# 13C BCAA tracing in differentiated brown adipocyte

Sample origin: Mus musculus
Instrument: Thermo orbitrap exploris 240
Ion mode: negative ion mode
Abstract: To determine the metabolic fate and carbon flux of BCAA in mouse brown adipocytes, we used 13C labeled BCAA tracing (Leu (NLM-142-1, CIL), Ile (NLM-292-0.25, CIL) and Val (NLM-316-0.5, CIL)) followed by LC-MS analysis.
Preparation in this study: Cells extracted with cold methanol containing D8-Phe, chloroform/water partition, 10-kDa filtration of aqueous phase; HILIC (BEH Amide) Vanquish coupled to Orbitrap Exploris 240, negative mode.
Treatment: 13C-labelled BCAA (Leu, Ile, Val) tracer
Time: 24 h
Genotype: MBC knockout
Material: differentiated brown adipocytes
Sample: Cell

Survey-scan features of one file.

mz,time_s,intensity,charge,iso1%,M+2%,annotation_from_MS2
239.077,345,4.3e6,1,9,1,C8H15O8-
141.017,345,2.8e6,-,-,-,
101.024,345,2.8e6,1,5,-,
119.035,345,2.7e6,1,4,14,
161.046,345,2.7e6,1,7,-,
71.014,345,2.6e6,1,3,-,
113.024,345,2.4e6,1,6,-,
366.108,345,2.3e6,-,-,-,
217.003,345,2.3e6,1,7,-,
301.057,345,1.8e6,1,13,-,
143.035,345,1.8e6,1,6,-,
359.119,345,1.5e6,1,15,2,
547.169,345,1.5e6,1,23,6,
181.029,345,1.4e6,1,17,-,
287.052,346,2.0e6,1,14,-,
135.030,347,1.1e6,-,-,-,
112.986,348,1.3e6,-,-,-,
135.030,349,2.8e6,1,5,1,
114.056,349,2.1e6,1,9,8,
89.024,351,5.1e6,-,-,-,C3H5O3-
141.017,351,1.9e6,-,-,-,
158.989,355,1.7e6,-,-,-,
134.047,356,3.5e6,1,6,-,C5H5N5 [M-H]-
352.944,358,2.7e7,1,9,22,
254.968,358,1.1e7,1,7,14,
142.975,358,2.7e6,1,5,8,
408.911,358,2.3e6,1,9,26,
156.991,359,1.7e8,1,0,8,
202.079,359,4.8e7,1,15,-,
450.922,359,1.3e7,1,11,28,
157.994,359,8.1e6,1,1,7,
548.899,359,5.2e6,1,14,34,
310.935,359,2.6e6,1,6,22,
646.876,359,1.7e6,-,-,-,
506.888,359,1.1e6,1,10,36,
151.061,360,2.8e6,-,-,-,
89.024,363,3.8e6,-,-,-,C3H5O3-
141.017,374,7.3e6,-,-,-,
165.040,375,1.3e6,1,6,1,C5H9O6-
141.017,378,7.5e6,-,-,-,
146.966,378,1.2e6,-,-,-,
108.012,380,4.5e6,1,2,5,
151.061,380,2.6e6,-,-,-,
192.990,380,1.4e6,-,-,-,
245.043,382,5.4e6,1,7,-,C6H14O8P-
88.040,384,9.3e6,-,-,-,
141.017,385,1.6e8,1,8,2,
151.061,385,2.7e6,-,-,-,
195.051,385,1.5e6,-,-,-,
155.002,385,1.3e6,-,-,-,
127.001,386,5.3e6,-,-,-,
212.065,386,3.8e6,-,-,-,
170.043,386,3.2e6,-,-,-,
99.006,386,2.9e6,-,-,-,
376.071,386,1.3e6,-,-,-,
458.074,386,1.3e6,-,-,-,
627.976,386,1.4e6,-,-,-,
141.017,387,3.3e8,1,5,1,
202.079,387,2.2e8,1,15,-,
305.023,387,2.0e8,1,9,1,
387.026,387,1.5e8,1,11,2,
223.020,387,1.1e8,1,7,1,
469.029,387,9.1e7,1,12,3,
551.032,387,5.6e7,1,14,3,
633.035,387,3.0e7,1,18,4,
715.039,387,1.7e7,1,19,-,
656.997,387,8.1e6,1,18,4,
574.994,387,7.7e6,1,14,3,
427.018,387,7.6e6,1,12,4,
797.042,387,6.5e6,1,16,-,
739.000,387,5.8e6,1,19,-,
509.022,387,5.6e6,1,12,-,
492.990,387,5.0e6,1,12,3,
291.008,387,4.2e6,1,6,-,
821.003,387,3.7e6,1,21,-,
373.010,387,3.6e6,1,9,-,
615.995,387,3.0e6,1,17,-,
879.045,387,2.5e6,1,25,-,
455.013,387,2.3e6,1,14,-,
697.998,387,2.2e6,2,43,-,
780.002,387,2.0e6,1,13,-,
686.017,387,1.8e6,2,64,-,
809.023,387,1.8e6,-,-,-,
768.021,387,1.7e6,2,56,-,
533.992,387,1.7e6,2,33,-,
727.019,387,1.7e6,-,-,-,
862.004,387,1.7e6,-,-,-,
645.016,387,1.7e6,2,61,-,
750.981,387,1.6e6,-,-,-,
756.040,387,1.5e6,-,-,-,
209.004,387,1.5e6,-,-,-,
838.043,387,1.5e6,-,-,-,
591.025,387,1.3e6,1,17,-,
709.979,387,1.3e6,2,57,-,
70.338,387,1.3e6,-,-,-,
537.017,387,1.2e6,-,-,-,
657.498,387,1.2e6,2,125,-,
345.015,388,1.1e7,1,8,2,
263.013,388,7.7e6,1,8,-,
127.001,388,5.9e6,1,4,-,
410.987,388,3.9e6,1,16,-,
668.977,388,1.6e6,-,-,-,
200.054,389,2.2e7,1,6,1,
282.057,389,5.1e6,1,8,-,
364.060,389,4.5e6,1,13,-,
446.063,389,4.0e6,1,15,-,
528.066,389,3.1e6,-,-,-,
610.069,389,1.1e6,-,-,-,
118.051,390,9.2e6,1,4,-,C4H8NO3-
263.097,390,3.3e6,1,11,-,
246.981,390,1.6e6,1,4,-,
328.984,390,1.4e6,-,-,-,
195.051,391,1.1e6,-,-,-,
89.024,394,2.7e6,-,-,-,C3H5O3-
89.024,396,2.6e6,-,-,-,C3H5O3-
103.004,397,2.3e6,-,-,-,
118.051,397,5.5e6,-,-,-,
74.025,398,7.0e6,1,3,-,
146.966,398,1.5e6,-,-,-,
118.051,399,4.9e6,-,-,-,C4H8NO3-
88.040,401,2.1e6,1,5,-,C3H6NO2-
145.014,401,8.9e6,1,14,11,C5H5O5-
202.079,401,7.1e6,-,-,-,
101.024,401,2.2e6,-,-,-,C4H5O3-
117.047,401,2.1e6,-,-,-,
146.966,405,1.2e6,-,-,-,
118.051,406,1.6e6,-,-,-,C4H8NO3-
202.079,407,1.4e7,-,-,-,
103.004,407,1.8e6,-,-,-,
230.039,407,1.6e6,1,14,12,
145.062,408,2.4e7,1,13,13,
313.113,408,4.8e6,1,27,25,C10H18N4NaO6-
151.061,408,3.0e6,-,-,-,
191.067,408,3.0e6,1,7,3,
89.024,408,3.0e6,-,-,-,C3H5O3-
227.065,408,1.4e6,1,15,12,
71.014,409,1.7e6,1,7,-,
116.007,410,1.3e6,1,11,23,
103.004,411,3.1e6,1,9,5,
195.051,412,1.3e6,1,8,-,
102.028,414,1.4e6,-,-,-,
101.024,416,8.6e6,-,-,-,
117.019,419,4.6e6,1,14,12,C4H5O4-
141.017,420,2.4e6,-,-,-,
316.117,421,5.0e6,1,11,2,C10H23NO8P-
148.033,423,2.1e6,1,13,22,
149.037,424,3.6e6,1,13,-,
129.019,424,3.5e6,1,14,14,C5H5O4-
267.072,425,2.8e6,1,9,-,C9H15O9-
325.125,425,1.4e6,1,21,15,
239.077,426,1.9e8,1,9,2,C8H15O8-
179.056,426,1.4e8,1,6,1,
202.079,426,8.1e7,1,14,-,
174.041,426,1.4e7,1,16,13,
215.033,426,1.4e7,1,7,33,
242.052,426,4.6e6,1,8,3,
161.046,426,4.4e6,1,6,-,
141.017,426,4.2e6,-,-,-,
359.119,426,4.0e6,1,12,-,C12H23O12-
367.105,426,3.6e6,1,14,2,
89.024,426,3.2e6,-,-,-,C3H5O3-
225.062,426,2.4e6,1,9,-,
154.062,426,2.2e6,1,8,-,
214.049,426,7.4e7,1,5,1,C5H13NO6P-
394.112,426,4.2e6,-,-,-,
296.052,426,1.9e6,-,-,-,
146.046,428,3.0e7,1,14,1,C5H8NO4-
128.035,428,1.8e6,1,16,-,
102.056,428,1.2e6,-,-,-,
315.081,429,2.8e6,1,27,24,
337.063,429,1.1e6,1,21,-,
304.061,430,2.3e6,1,18,12,C10H14N3O6S-
133.014,430,1.6e6,-,-,-,
306.077,431,2.0e7,1,17,13,
328.059,431,1.6e6,1,17,13,
236.988,432,1.3e6,1,9,3,
133.014,433,8.8e7,1,7,3,
134.018,433,8.0e6,1,10,21,
133.014,434,9.4e7,1,7,3,
202.079,434,2.3e7,1,14,-,
275.022,434,4.1e6,1,14,6,
89.024,434,3.3e6,-,-,-,C3H5O3-
151.061,434,3.3e6,-,-,-,
115.004,434,3.1e6,1,7,3,C4H3O4-
132.030,435,4.7e6,1,7,3,C4H6NO4-
287.050,435,1.1e6,1,15,6,
89.024,441,2.8e6,-,-,-,C3H5O3-
132.030,445,1.6e6,-,-,-,C4H6NO4-
321.088,448,2.4e6,1,19,14,
202.079,449,5.5e6,-,-,-,
133.014,451,8.0e6,-,-,-,C4H5O5-
129.019,456,2.4e6,-,-,-,
173.009,457,1.3e7,1,15,14,
96.960,457,2.3e6,-,-,-,
89.024,458,3.2e6,-,-,-,C3H5O3-
216.909,458,2.3e6,-,-,-,
98.956,458,1.4e6,-,-,-,
194.927,459,6.8e7,-,-,-,
96.960,459,3.0e7,-,-,-,
202.079,459,2.9e7,1,14,-,
